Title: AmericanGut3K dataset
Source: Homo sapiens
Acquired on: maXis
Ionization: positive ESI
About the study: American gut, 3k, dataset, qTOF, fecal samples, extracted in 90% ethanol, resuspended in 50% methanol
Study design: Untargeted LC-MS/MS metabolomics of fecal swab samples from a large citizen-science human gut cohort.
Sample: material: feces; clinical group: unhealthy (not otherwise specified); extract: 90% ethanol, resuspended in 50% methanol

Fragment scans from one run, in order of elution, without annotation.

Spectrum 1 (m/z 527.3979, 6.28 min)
s (>25%):
227.201
m (5-25%):
509.369,228.204
w (<5%):
527.398,510.373

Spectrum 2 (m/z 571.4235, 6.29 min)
s (>25%):
227.201
m (5-25%):
553.395,228.204,571.422,554.400,133.085

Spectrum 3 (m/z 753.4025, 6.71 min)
s (>25%):
753.403,749.467,693.384,751.417
m (5-25%):
750.469,573.331,633.361,513.314,751.475,453.294

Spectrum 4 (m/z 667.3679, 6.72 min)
s (>25%):
667.366,665.393,607.350
m (5-25%):
547.328,608.350,427.295,605.362,325.273,487.295,307.265

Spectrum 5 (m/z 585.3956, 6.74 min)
s (>25%):
585.396,582.332
m (5-25%):
462.295,522.315,227.201,583.328,523.328,583.372
w (<5%):
255.235,285.263

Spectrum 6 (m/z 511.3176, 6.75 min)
s (>25%):
227.201,511.321,255.230
m (5-25%):
256.235,228.208,177.113,508.844,465.346,469.221,175.133

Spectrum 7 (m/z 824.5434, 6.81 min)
s (>25%):
824.544
w (<5%):
255.230,595.332,820.593,821.600,256.235

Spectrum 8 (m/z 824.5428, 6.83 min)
s (>25%):
824.544
w (<5%):
255.234,256.236,820.593,595.331,821.593

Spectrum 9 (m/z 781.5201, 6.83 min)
s (>25%):
779.514
m (5-25%):
781.519

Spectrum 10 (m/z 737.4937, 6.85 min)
s (>25%):
735.487
m (5-25%):
737.494

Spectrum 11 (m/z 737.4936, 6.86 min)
s (>25%):
735.487
m (5-25%):
737.493

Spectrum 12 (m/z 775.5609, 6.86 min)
s (>25%):
255.232
m (5-25%):
256.235,775.563,133.086,89.058
w (<5%):
757.530

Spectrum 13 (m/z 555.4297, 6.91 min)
s (>25%):
255.232
m (5-25%):
256.235,537.399,538.406,555.429

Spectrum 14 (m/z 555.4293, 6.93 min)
s (>25%):
255.232,537.401
m (5-25%):
256.235,555.428,538.404

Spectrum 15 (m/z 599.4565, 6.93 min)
s (>25%):
255.232
m (5-25%):
256.235,581.426,599.456,582.431

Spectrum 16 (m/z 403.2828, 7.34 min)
s (>25%):
403.285
m (5-25%):
401.339,85.026
w (<5%):
255.240,205.106,252.264,95.085,297.160,134.061,313.288

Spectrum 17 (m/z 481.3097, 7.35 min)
s (>25%):
481.308,283.263
m (5-25%):
89.059,284.264,133.086,177.108
w (<5%):
159.105,110.103,221.144,265.168

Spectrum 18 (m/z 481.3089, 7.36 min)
s (>25%):
481.306,283.264
m (5-25%):
89.059,284.266,177.113,133.084,83.083,254.140
w (<5%):
351.204,131.074

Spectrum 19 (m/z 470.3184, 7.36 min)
s (>25%):
283.261,411.300,470.314,412.306
m (5-25%):
239.236,284.274,89.060,468.338,133.083,100.121

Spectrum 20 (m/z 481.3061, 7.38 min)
s (>25%):
481.307,283.261
m (5-25%):
479.345,284.266,89.058,133.085
w (<5%):
177.108,194.130,477.767,283.194

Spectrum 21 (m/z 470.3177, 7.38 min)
s (>25%):
283.263
m (5-25%):
470.318,284.271,411.303,89.058,239.238,149.129,351.224,276.162,467.299

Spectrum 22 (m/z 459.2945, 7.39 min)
s (>25%):
459.298,283.262
m (5-25%):
133.082,199.165,239.244,307.266,329.200,143.913,410.354,456.387

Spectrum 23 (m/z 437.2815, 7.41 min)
s (>25%):
437.288,98.985,283.261,377.265
m (5-25%):
417.352,435.308,379.319,435.346,137.128,431.198

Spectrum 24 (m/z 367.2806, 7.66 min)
s (>25%):
367.285
m (5-25%):
259.244,365.295,81.070,200.049,109.099,175.132,183.181,141.076,125.128

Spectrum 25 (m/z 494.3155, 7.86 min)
s (>25%):
311.295,297.273,221.141,494.320,200.171,133.083,298.280,312.295,227.196,311.266

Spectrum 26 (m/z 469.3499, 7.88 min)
s (>25%):
469.352
m (5-25%):
467.298,311.303,306.263,466.316,444.241,123.113,311.121
w (<5%):
242.220,429.333

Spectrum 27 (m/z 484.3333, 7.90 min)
s (>25%):
311.296
m (5-25%):
312.303,133.085,89.057,127.142,268.268,481.374,313.272,122.099,482.354

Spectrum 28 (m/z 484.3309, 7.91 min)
s (>25%):
311.297,312.298
m (5-25%):
133.085,115.115,267.270,89.058,481.337,99.118,482.394,97.099

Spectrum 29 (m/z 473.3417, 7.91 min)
s (>25%):
311.295,312.296
m (5-25%):
89.059,133.085,107.068,265.171,471.327,227.202,177.113,268.276

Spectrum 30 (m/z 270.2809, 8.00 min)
s (>25%):
270.281
m (5-25%):
226.029,111.118,225.177,183.161
w (<5%):
266.039

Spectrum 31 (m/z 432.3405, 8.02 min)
s (>25%):
311.295,166.086,312.296
m (5-25%):
120.081,98.984,166.053,432.345,167.091
w (<5%):
95.088

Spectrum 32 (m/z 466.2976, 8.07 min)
s (>25%):
466.303,208.064
m (5-25%):
135.115,215.186,95.081,359.196,131.083,212.162,283.263,121.099

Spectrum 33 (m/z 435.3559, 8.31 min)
s (>25%):
98.983
m (5-25%):
116.996,433.297
w (<5%):
267.169

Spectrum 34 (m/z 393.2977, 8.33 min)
s (>25%):
393.294,149.023
m (5-25%):
113.151,109.100,117.093,239.129,317.109,281.227,187.147,377.950

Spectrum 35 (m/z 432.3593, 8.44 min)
s (>25%):
432.359,191.106,164.082
m (5-25%):
98.984,192.113,189.093,151.078,152.082,414.355
w (<5%):
123.117

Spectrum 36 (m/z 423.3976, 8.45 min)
s (>25%):
157.133
m (5-25%):
158.139,87.044,127.150,415.259,133.099,273.253,363.326
w (<5%):
115.122,167.068

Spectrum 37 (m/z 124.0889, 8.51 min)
s (>25%):
124.087
m (5-25%):
96.041,83.057
w (<5%):
107.057

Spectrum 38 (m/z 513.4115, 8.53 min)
s (>25%):
513.407
m (5-25%):
87.041,233.175,142.023,175.130,496.475,125.066,108.081,178.111,478.470

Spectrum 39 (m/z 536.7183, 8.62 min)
s (>25%):
516.388,175.132,282.279,117.090,134.061
m (5-25%):
215.146,371.097,81.029,233.178,159.119

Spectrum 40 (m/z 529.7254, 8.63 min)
s (>25%):
117.090,175.131,146.111,233.179
m (5-25%):
99.078,204.150,527.432,176.143,269.913,156.102

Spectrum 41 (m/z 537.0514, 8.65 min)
s (>25%):
175.133,117.091,282.283,516.388,340.330,281.295,186.125,87.042,160.036,215.141

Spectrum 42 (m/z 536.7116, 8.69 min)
s (>25%):
282.280,117.091,175.132,160.039
m (5-25%):
87.043,516.381,233.172,299.308,283.283,137.109

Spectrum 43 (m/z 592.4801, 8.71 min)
s (>25%):
199.168,227.202,592.480,255.232,117.089
m (5-25%):
175.134,334.242,171.134,310.314,223.040

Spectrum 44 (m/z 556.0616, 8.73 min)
s (>25%):
553.409,554.429,117.092
m (5-25%):
175.135,186.123,313.200,554.367,177.117,157.109,491.798

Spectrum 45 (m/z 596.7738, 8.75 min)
s (>25%):
86.059,310.309,117.088,175.131,88.052,594.595,233.174,581.456,180.134,299.263

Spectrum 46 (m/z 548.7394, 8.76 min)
s (>25%):
117.091,233.173,175.129,146.113,227.199,204.154,199.170
m (5-25%):
108.082,157.128,309.225

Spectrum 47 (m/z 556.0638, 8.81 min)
s (>25%):
117.090,553.405,175.130,81.031,215.149,186.123
m (5-25%):
554.420,233.178,291.219,157.104

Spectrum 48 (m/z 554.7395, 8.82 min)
s (>25%):
117.090,175.132,233.176
m (5-25%):
81.026,115.074,215.147,186.129,195.145,87.045,291.218

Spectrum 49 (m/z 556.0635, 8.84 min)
s (>25%):
117.090,175.132,186.124,233.174
m (5-25%):
244.167,108.085,157.106,291.215,118.090,309.227

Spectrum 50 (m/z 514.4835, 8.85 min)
s (>25%):
496.474,514.487,497.473
m (5-25%):
242.248,224.243,212.237,243.247,98.984,512.484,511.398

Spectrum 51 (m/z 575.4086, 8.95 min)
s (>25%):
175.134,117.090,352.254,233.175,99.078,186.121
m (5-25%):
573.377,291.220,302.207,259.851

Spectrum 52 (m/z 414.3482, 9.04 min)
s (>25%):
151.074,414.348
m (5-25%):
191.107,177.089,150.069,153.056,178.102,273.249,166.106,164.156

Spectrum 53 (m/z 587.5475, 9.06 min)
s (>25%):
587.546
m (5-25%):
117.091,585.457,531.238,264.266,282.280,558.022,475.177,300.283
w (<5%):
532.502

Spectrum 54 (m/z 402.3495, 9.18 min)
s (>25%):
402.349
m (5-25%):
137.059,177.091,138.066,136.050
w (<5%):
163.076,121.065,178.096,150.065,191.106

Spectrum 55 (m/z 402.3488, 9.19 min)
s (>25%):
402.348
m (5-25%):
137.059,177.091,138.066,136.051
w (<5%):
163.075,191.106,150.068,178.095,121.064

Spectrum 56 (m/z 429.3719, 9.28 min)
s (>25%):
165.091,429.377,167.069,427.297
m (5-25%):
177.091,205.123,168.074,151.074,275.198,137.057

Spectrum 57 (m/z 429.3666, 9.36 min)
s (>25%):
429.372,165.090,167.068,427.300,163.110
m (5-25%):
166.098,151.077,133.102,85.099,221.120

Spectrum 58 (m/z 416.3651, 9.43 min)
s (>25%):
416.365,151.075
m (5-25%):
191.108,150.068,152.080
w (<5%):
177.091,205.121,123.081

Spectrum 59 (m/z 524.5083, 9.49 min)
s (>25%):
264.266,506.491
m (5-25%):
522.601,507.502,265.273,488.476,252.263,282.280,481.512,494.252

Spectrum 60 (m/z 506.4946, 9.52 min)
s (>25%):
264.270,503.280,282.279,265.273
m (5-25%):
252.263,457.269,504.296,99.080,84.044,239.998
